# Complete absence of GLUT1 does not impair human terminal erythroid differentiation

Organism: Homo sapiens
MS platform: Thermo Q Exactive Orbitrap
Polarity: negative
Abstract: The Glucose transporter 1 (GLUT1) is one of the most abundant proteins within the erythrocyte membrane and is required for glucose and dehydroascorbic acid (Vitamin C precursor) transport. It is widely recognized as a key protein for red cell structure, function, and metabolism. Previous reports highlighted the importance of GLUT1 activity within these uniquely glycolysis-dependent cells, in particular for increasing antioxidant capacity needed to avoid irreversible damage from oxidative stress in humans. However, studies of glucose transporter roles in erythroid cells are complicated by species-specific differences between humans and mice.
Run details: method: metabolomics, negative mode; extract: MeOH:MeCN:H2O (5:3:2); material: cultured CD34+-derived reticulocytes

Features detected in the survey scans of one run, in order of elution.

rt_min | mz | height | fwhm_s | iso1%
3.19 | 113.0229 | 6.2e3 | 6 | -
3.19 | 101.0591 | 5.8e3 | 8 | -
3.19 | 347.0933 | 5.7e3 | 3 | -
3.19 | 824.5429 | 7.7e3 | 7 | -
3.20 | 96.0074 | 7.3e3 | 9 | -
3.20 | 169.0146 | 7.0e3 | 3 | -
3.20 | 128.9314 | 6.1e3 | 4 | -
3.20 | 215.1280 | 6.0e3 | 3 | -
3.21 | 641.5722 | 6.5e4 | 28 | -
3.21 | 619.4825 | 9.8e3 | 8 | -
3.21 | 156.9896 | 8.6e3 | 27 | -
3.21 | 136.9631 | 7.3e3 | 10 | -
3.21 | 684.5892 | 7.0e3 | 3 | -
3.21 | 731.4355 | 6.8e3 | 7 | -
3.21 | 213.0761 | 6.7e3 | 7 | -
3.21 | 514.3582 | 5.9e3 | 5 | -
3.21 | 295.2638 | 1.7e4 | 3 | -
3.21 | 110.9742 | 1.6e4 | 47 | -
3.21 | 132.9220 | 7.5e3 | 7 | -
3.21 | 539.3255 | 7.4e3 | 3 | -
3.21 | 259.1182 | 7.1e3 | 3 | -
3.21 | 118.0283 | 7.1e3 | 9 | -
3.21 | 819.5942 | 7.0e3 | 3 | -
3.21 | 167.0190 | 6.9e3 | 3 | -
3.21 | 564.3303 | 6.6e3 | 7 | -
3.21 | 381.3734 | 6.3e3 | 4 | -
3.21 | 80.9635 | 6.3e3 | 5 | -
3.21 | 701.5415 | 6.2e3 | 3 | -
3.22 | 753.5270 | 6.9e3 | 3 | -
3.22 | 183.1014 | 5.8e3 | 5 | -
3.23 | 136.8971 | 2.6e4 | 3 | -
3.23 | 427.2185 | 1.3e4 | 5 | -
3.23 | 195.9049 | 1.0e4 | 5 | -
3.23 | 118.8981 | 9.8e3 | 7 | -
3.23 | 910.4544 | 7.1e3 | 4 | -
3.23 | 175.0420 | 6.8e3 | 3 | -
3.23 | 163.0420 | 6.0e3 | 4 | -
3.23 | 115.0022 | 8.7e3 | 13 | -
3.23 | 363.1851 | 5.7e3 | 7 | -
3.23 | 423.0734 | 5.5e3 | 2 | -
3.23 | 112.0388 | 5.2e3 | 4 | -
3.25 | 102.9552 | 7.8e3 | 7 | -
3.25 | 112.0024 | 6.4e3 | 4 | -
3.26 | 190.0135 | 6.4e3 | 5 | -
3.26 | 257.2390 | 6.1e3 | 5 | -
3.26 | 736.4916 | 2.4e4 | 21 | -
3.26 | 554.3011 | 9.0e3 | 4 | -
3.26 | 823.6448 | 8.0e3 | 5 | -
3.26 | 392.3194 | 7.8e3 | 4 | -
3.26 | 287.1133 | 6.2e3 | 4 | -
3.27 | 578.3459 | 3.0e4 | 8 | -
3.27 | 692.6192 | 9.9e3 | 12 | -
3.27 | 146.9646 | 9.8e3 | 18 | -
3.27 | 112.9977 | 8.3e3 | 10 | -
3.27 | 776.5523 | 7.9e3 | 13 | -
3.27 | 125.0593 | 6.1e3 | 3 | -
3.28 | 369.3005 | 1.2e4 | 2 | -
3.28 | 793.5572 | 9.3e3 | 16 | -
3.28 | 125.8986 | 9.1e3 | 9 | -
3.28 | 103.0385 | 9.1e3 | 22 | -
3.28 | 819.5946 | 8.0e3 | 13 | -
3.28 | 255.1962 | 7.6e3 | 7 | -
3.28 | 746.5597 | 7.4e3 | 2 | -
3.28 | 849.4551 | 7.0e3 | 3 | -
3.28 | 371.1375 | 6.5e3 | 4 | -
3.28 | 809.5162 | 6.4e3 | 3 | -
3.28 | 99.0435 | 6.1e3 | 10 | -
3.28 | 573.1084 | 5.9e3 | 3 | -
3.28 | 144.0652 | 5.6e3 | 4 | -
3.28 | 174.8860 | 5.5e3 | 5 | -
3.28 | 737.4949 | 1.4e4 | 22 | -
3.28 | 311.1168 | 8.4e3 | 27 | -
3.28 | 79.9558 | 5.8e3 | 7 | -
3.29 | 221.0811 | 8.8e3 | 5 | -
3.29 | 255.0874 | 8.1e3 | 11 | -
3.29 | 145.0856 | 8.0e3 | 13 | -
3.29 | 166.0430 | 7.4e3 | 12 | -
3.29 | 849.5956 | 6.1e3 | 5 | -
3.29 | 780.5926 | 5.4e3 | 2 | -
3.30 | 745.1380 | 8.4e3 | 10 | -
3.30 | 749.5883 | 6.2e3 | 3 | -
3.31 | 227.1646 | 6.5e3 | 4 | -
3.31 | 195.9049 | 5.6e3 | 3 | -
3.31 | 876.5050 | 4.9e3 | 3 | -
3.32 | 295.2639 | 1.7e4 | 2 | -
3.33 | 597.4844 | 9.2e3 | 3 | -
3.33 | 729.5631 | 8.9e3 | 27 | -
3.33 | 241.1076 | 8.6e3 | 17 | -
3.33 | 682.5488 | 8.4e3 | 11 | -
3.33 | 399.2511 | 7.1e3 | 3 | -
3.33 | 127.0750 | 6.9e3 | 11 | -
3.33 | 796.5862 | 6.8e3 | 4 | -
3.33 | 211.1331 | 6.6e3 | 6 | -
3.33 | 179.9878 | 6.5e3 | 16 | -
3.33 | 169.0146 | 6.5e3 | 6 | -
3.33 | 770.5708 | 6.0e3 | 4 | -
3.33 | 156.0289 | 5.9e3 | 4 | -
3.33 | 682.5907 | 2.2e4 | 14 | 52
3.33 | 197.0133 | 8.8e3 | 19 | -
3.33 | 366.1648 | 8.4e3 | 4 | -
